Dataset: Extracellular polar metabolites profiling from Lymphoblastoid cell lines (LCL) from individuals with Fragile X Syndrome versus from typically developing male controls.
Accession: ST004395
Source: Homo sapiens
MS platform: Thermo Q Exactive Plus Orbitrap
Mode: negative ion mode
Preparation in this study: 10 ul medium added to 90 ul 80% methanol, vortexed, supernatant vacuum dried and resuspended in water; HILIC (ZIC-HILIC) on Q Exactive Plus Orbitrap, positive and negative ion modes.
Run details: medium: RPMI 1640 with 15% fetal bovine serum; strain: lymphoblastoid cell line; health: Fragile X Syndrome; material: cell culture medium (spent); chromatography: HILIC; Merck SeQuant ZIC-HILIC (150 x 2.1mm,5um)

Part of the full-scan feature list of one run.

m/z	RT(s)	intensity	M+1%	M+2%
577.234	528	7.8e4	87	-
103.998	528	6.7e4	-	-
228.960	528	5.2e4	-	-
75.027	528	5.1e4	-	-
144.066	528	4.7e4	-	-
132.040	529	3.3e5	-	-
130.040	529	3.3e5	-	-
105.045	529	2.5e5	-	-
96.976	529	2.3e5	-	-
202.073	529	2.1e5	-	-
93.008	529	1.8e5	-	-
210.078	529	1.1e5	-	-
344.082	529	1.0e5	-	-
273.883	529	9.7e4	-	-
150.030	529	9.3e4	-	-
82.953	529	9.2e4	-	-
158.046	529	9.1e4	-	-
183.067	529	9.1e4	-	-
188.057	529	8.6e4	-	-
108.038	529	8.3e4	-	-
146.054	529	8.2e4	-	-
115.014	529	8.0e4	-	-
138.030	529	7.9e4	-	-
156.056	529	7.7e4	-	-
196.062	529	7.7e4	-	-
135.066	529	7.3e4	-	-
140.045	529	6.5e4	-	-
211.073	529	6.5e4	-	-
191.057	529	6.0e4	-	-
155.035	529	6.0e4	-	-
201.051	529	5.7e4	-	-
128.071	529	5.6e4	-	-
205.072	529	5.6e4	-	-
204.088	529	5.3e4	-	-
350.861	529	5.2e4	-	-
366.064	529	4.7e4	-	-
153.029	529	4.7e4	-	-
526.021	530	4.1e4	38	35
89.034	531	2.0e5	-	-
169.051	531	9.3e4	-	-
173.008	531	5.9e4	-	-
336.999	531	5.6e4	-	-
84.937	531	5.4e4	-	-
172.051	531	5.0e4	-	-
224.023	531	4.9e4	-	-
113.925	531	4.6e4	-	-
336.001	531	4.2e4	-	-
335.003	531	1.7e5	-	-
345.029	531	5.0e4	-	-
111.008	532	1.9e5	-	-
274.973	532	1.6e5	-	-
356.985	532	1.4e5	-	-
116.920	532	1.0e5	-	-
358.981	532	5.1e4	-	-
323.047	533	1.2e5	10	-
212.013	534	1.5e5	-	-
232.955	534	8.7e4	-	-
144.975	534	6.2e4	-	-
114.027	534	5.5e4	-	-
133.026	534	4.8e4	-	-
274.014	534	4.1e4	-	-
115.002	535	3.4e5	-	-
125.964	535	2.1e5	-	-
207.955	535	1.9e5	-	-
160.061	535	1.8e5	-	-
112.015	535	1.7e5	-	-
206.958	535	1.6e5	-	-
208.020	535	6.2e4	-	-
363.046	535	4.9e4	-	-
380.882	535	4.8e4	-	-
74.992	535	4.4e4	-	-
330.067	535	7.0e4	-	-
143.915	537	1.1e5	-	-
322.983	537	6.6e4	-	-
96.984	537	6.2e4	-	-
321.985	537	4.8e4	-	-
229.961	537	4.6e4	-	-
239.937	537	4.6e4	-	-
320.988	537	1.5e5	-	-
342.969	537	9.5e4	-	-
85.998	538	1.6e5	-	-
309.032	538	9.6e4	7	-
212.949	538	7.6e4	-	-
91.930	538	7.1e4	-	-
178.061	538	6.2e4	-	-
94.003	538	6.1e4	-	-
89.013	538	5.6e4	-	-
158.035	538	4.9e4	-	-
344.965	538	4.4e4	-	-
497.990	538	4.4e4	23	22
274.950	538	4.1e4	-	-
331.014	538	5.9e4	8	-
154.011	539	3.5e5	-	-
217.007	539	1.7e5	-	-
194.004	539	1.4e5	-	-
316.890	539	8.0e4	-	-
164.046	539	7.5e4	-	-
162.077	539	5.3e4	-	-
271.948	539	4.9e4	-	-
212.057	539	4.7e4	-	-
135.019	539	4.4e4	-	-
329.108	539	4.1e4	-	-
91.039	539	4.0e4	-	-
161.913	541	1.3e5	-	-
237.871	541	1.3e5	-	-
118.021	542	1.7e5	-	-
234.872	542	1.3e5	-	-
236.870	542	7.4e4	-	-
166.014	542	7.4e4	-	-
259.977	542	4.9e4	-	-
132.899	542	4.0e4	-	-
101.023	544	3.1e5	-	-
192.911	544	1.7e5	-	-
238.870	544	1.3e5	-	-
242.873	544	6.9e4	-	-
260.023	545	3.2e5	-	-
178.902	545	1.6e5	-	-
103.039	545	7.5e4	-	-
156.056	545	7.2e4	-	-
235.953	545	6.7e4	-	-
74.992	545	6.2e4	-	-
282.005	545	5.6e4	-	-
199.062	545	5.5e4	-	-
140.045	545	5.2e4	-	-
240.089	545	4.8e4	-	-
162.030	545	4.6e4	-	-
199.073	545	4.5e4	-	-
162.077	545	4.3e4	-	-
142.040	545	4.3e4	-	-
404.105	547	9.5e4	18	-
122.966	547	6.2e4	-	-
191.056	547	5.4e4	-	-
296.038	547	5.2e4	-	-
146.965	548	3.6e5	-	-
99.007	548	3.3e5	-	-
274.105	548	2.9e5	12	-
157.013	548	2.6e5	-	-
240.871	548	1.8e5	-	-
253.032	548	1.7e5	13	13
216.944	548	8.6e4	-	-
90.922	548	8.0e4	-	-
239.871	548	7.9e4	-	-
196.022	548	7.1e4	-	-
228.932	548	6.9e4	-	-
296.086	548	5.5e4	-	-
154.946	548	5.3e4	-	-
197.006	548	5.3e4	-	-
256.939	550	5.4e4	-	-
275.014	550	5.2e4	-	-
246.955	550	4.9e4	-	-
202.945	550	4.7e4	-	-
85.028	551	2.0e5	-	-
162.959	551	1.4e5	-	-
90.970	551	6.3e4	-	-
176.894	551	4.0e4	-	-
172.957	553	1.5e5	-	-
92.928	553	7.7e4	-	-
118.926	554	1.4e5	-	-
206.988	556	5.4e4	-	-
94.003	556	5.2e4	-	-
118.932	556	4.4e4	-	-
164.046	556	4.3e4	-	-
74.023	557	2.3e5	-	-
166.995	557	1.1e5	-	-
229.992	557	8.8e4	-	-
162.892	557	5.9e4	-	-
258.038	557	5.7e4	-	-
143.034	557	4.7e4	-	-
96.976	558	1.7e5	-	-
227.936	558	1.7e5	-	-
300.991	558	1.0e5	-	-
366.881	558	6.1e4	-	-
156.959	558	4.8e4	-	-
344.976	558	4.8e4	26	-
370.884	558	4.7e4	-	-
366.963	558	4.4e4	-	-
98.966	558	4.2e4	-	-
105.018	558	4.0e4	-	-
253.987	558	4.0e4	-	-
362.883	559	4.5e4	-	-
200.949	560	3.9e5	-	-
368.882	560	9.0e4	-	-
407.020	560	7.1e4	-	-
429.002	560	5.8e4	15	-
365.882	560	5.7e4	-	-
117.054	560	4.9e4	-	-
94.976	560	4.1e4	-	-
245.939	560	4.0e4	-	-
244.939	560	3.9e5	-	-
201.948	561	5.3e4	-	-
122.007	561	5.2e4	-	-
198.954	561	4.1e4	-	-
523.006	562	1.9e5	14	20
501.023	563	2.8e5	16	16
338.942	563	1.8e5	-	-
544.987	563	9.8e4	15	24
202.934	563	7.0e4	-	-
251.944	563	5.7e4	-	-
556.943	563	5.7e4	42	57
94.992	563	4.5e4	-	-
